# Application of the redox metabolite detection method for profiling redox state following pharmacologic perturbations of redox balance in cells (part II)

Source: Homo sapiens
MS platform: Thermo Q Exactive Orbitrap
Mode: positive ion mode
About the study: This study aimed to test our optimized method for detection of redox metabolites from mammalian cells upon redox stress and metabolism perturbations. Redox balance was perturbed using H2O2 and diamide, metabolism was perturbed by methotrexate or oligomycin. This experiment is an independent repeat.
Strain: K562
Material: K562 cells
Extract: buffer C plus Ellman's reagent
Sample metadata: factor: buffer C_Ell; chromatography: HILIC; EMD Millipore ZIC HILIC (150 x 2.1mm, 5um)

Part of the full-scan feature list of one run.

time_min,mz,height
3.28,158.154,2.8e5
3.28,290.123,2.5e5
3.28,504.887,2.1e5
3.28,440.267,1.7e5
3.28,794.603,1.5e5
3.28,177.113,1.5e5
3.28,835.602,1.3e5
3.28,227.175,1.2e5
3.28,437.345,1.1e5
3.28,155.081,1.0e5
3.28,159.117,9.7e4
3.28,717.560,9.0e4
3.28,538.163,8.9e4
3.28,272.113,8.7e4
3.28,219.195,8.1e4
3.31,244.154,2.8e5
3.31,842.660,1.7e5
3.31,736.574,1.6e5
3.31,383.399,1.4e5
3.31,130.050,1.2e5
3.31,130.086,1.1e5
3.31,158.096,9.7e4
3.31,163.075,8.3e4
3.31,203.183,7.6e4
3.31,308.206,4.8e4
3.35,79.025,6.6e5
3.35,234.133,4.2e5
3.35,431.384,4.2e5
3.35,178.123,3.6e5
3.35,147.076,1.9e5
3.35,161.096,1.7e5
3.35,770.603,1.6e5
3.35,664.461,1.2e5
3.35,145.170,1.1e5
3.35,769.591,8.5e4
3.35,394.352,7.6e4
3.35,207.017,6.9e4
3.38,269.138,4.7e5
3.38,252.053,1.9e5
3.38,167.154,1.8e5
3.38,127.039,1.7e5
3.38,171.076,1.7e5
3.38,154.044,1.6e5
3.38,391.072,1.5e5
3.38,191.164,1.5e5
3.38,172.097,1.5e5
3.38,610.183,1.2e5
3.38,760.654,1.2e5
3.38,532.439,1.2e5
3.38,281.295,1.0e5
3.38,289.248,8.7e4
3.38,176.038,8.3e4
3.38,477.151,7.1e4
3.38,140.126,6.9e4
3.42,472.915,3.5e5
3.42,709.196,3.0e5
3.42,536.165,2.4e5
3.42,226.180,2.4e5
3.42,204.123,2.0e5
3.42,153.066,1.9e5
3.42,339.344,1.6e5
3.42,193.002,1.5e5
3.42,461.253,1.4e5
3.42,760.639,1.4e5
3.42,513.357,1.4e5
3.42,532.384,1.3e5
3.42,462.146,1.3e5
3.42,472.275,1.3e5
3.42,178.986,1.0e5
3.42,119.090,9.8e4
3.42,840.644,9.2e4
3.42,438.378,9.1e4
3.42,87.511,6.9e4
3.46,127.086,9.9e5
3.46,375.098,7.4e5
3.46,313.143,2.8e5
3.46,245.149,1.7e5
3.46,217.121,1.6e5
3.46,645.065,1.4e5
3.46,208.169,1.3e5
3.46,101.071,1.3e5
3.46,72.081,1.3e5
3.46,368.425,1.2e5
3.46,136.021,1.1e5
3.46,218.139,1.1e5
3.49,159.149,2.6e5
3.49,177.127,1.9e5
3.49,426.205,1.8e5
3.49,356.115,1.7e5
3.49,399.127,1.6e5
3.49,205.086,1.4e5
3.49,389.239,1.2e5
3.49,116.071,1.1e5
3.49,120.056,9.5e4
3.53,154.061,1.9e5
3.53,146.027,1.8e5
3.53,331.108,1.4e5
3.53,158.117,1.4e5
3.53,286.103,1.4e5
3.53,468.034,1.3e5
3.53,142.086,1.1e5
3.53,199.169,1.0e5
3.53,215.139,1.0e5
3.53,98.984,1.0e5
3.53,89.060,7.8e4
3.53,350.326,6.9e4
3.56,355.112,7.5e5
3.56,121.040,7.1e5
3.56,139.050,5.3e5
3.56,111.092,2.7e5
3.56,902.855,2.3e5
3.56,803.041,1.4e5
3.60,134.060,8.8e5
3.60,113.071,6.7e5
3.60,170.073,6.0e5
3.60,229.154,4.2e5
3.60,138.102,4.1e5
3.60,474.044,3.6e5
3.60,171.078,3.4e5
3.60,477.999,3.4e5
3.60,124.076,3.0e5
3.60,355.122,2.9e5
3.60,433.330,2.5e5
3.60,170.071,2.5e5
3.60,194.117,2.3e5
3.60,163.133,2.0e5
3.60,279.133,1.8e5
3.60,474.378,1.5e5
3.60,170.022,1.4e5
3.60,916.830,1.2e5
3.60,170.139,1.1e5
3.63,170.075,6.9e5
3.63,900.858,6.8e5
3.63,118.123,6.5e5
3.63,151.061,6.4e5
3.63,283.103,5.0e5
3.63,411.943,3.2e5
3.63,122.096,2.2e5
3.63,663.023,1.5e5
3.63,745.557,1.3e5
3.63,446.221,1.3e5
3.63,488.357,1.2e5
3.63,620.435,1.1e5
3.63,664.461,1.1e5
3.63,690.214,8.4e4
3.67,532.014,7.9e5
3.67,125.090,3.2e5
3.67,132.102,2.9e5
3.67,312.130,2.7e5
3.67,785.586,2.6e5
3.67,123.092,2.4e5
3.67,894.848,2.2e5
3.67,409.183,2.1e5
3.67,523.956,2.0e5
3.67,785.650,1.9e5
3.67,910.848,1.6e5
3.67,368.424,1.5e5
3.67,610.183,1.4e5
3.67,209.102,1.4e5
3.67,97.653,1.3e5
3.67,507.924,1.3e5
3.67,120.055,1.1e5
3.67,304.299,1.1e5
3.67,91.054,1.1e5
3.67,179.107,1.1e5
3.70,449.968,9.7e5
3.70,662.020,4.9e5
3.70,599.057,3.9e5
3.70,473.980,3.4e5
3.70,689.213,3.1e5
3.70,344.181,1.8e5
3.70,125.071,1.7e5
3.70,422.977,1.3e5
3.70,97.651,1.2e5
3.70,477.151,9.2e4
3.70,119.089,7.9e4
3.70,76.356,7.7e4
3.74,143.081,7.7e5
3.74,868.886,2.2e5
3.74,481.211,1.5e5
3.74,241.154,1.3e5
3.74,227.175,1.2e5
3.74,357.087,9.8e4
3.74,482.404,9.3e4
3.74,111.055,8.6e4
3.74,97.101,8.1e4
3.74,76.356,7.1e4
3.77,468.903,5.6e5
3.77,502.040,4.6e5
3.77,467.910,4.6e5
3.77,199.071,2.5e5
3.77,131.034,2.4e5
3.77,533.017,1.8e5
3.77,447.013,1.7e5
3.77,199.027,1.6e5
3.77,154.044,1.3e5
3.77,165.991,1.2e5
3.81,428.951,4.7e5
3.81,111.493,2.6e5
3.81,360.362,1.8e5
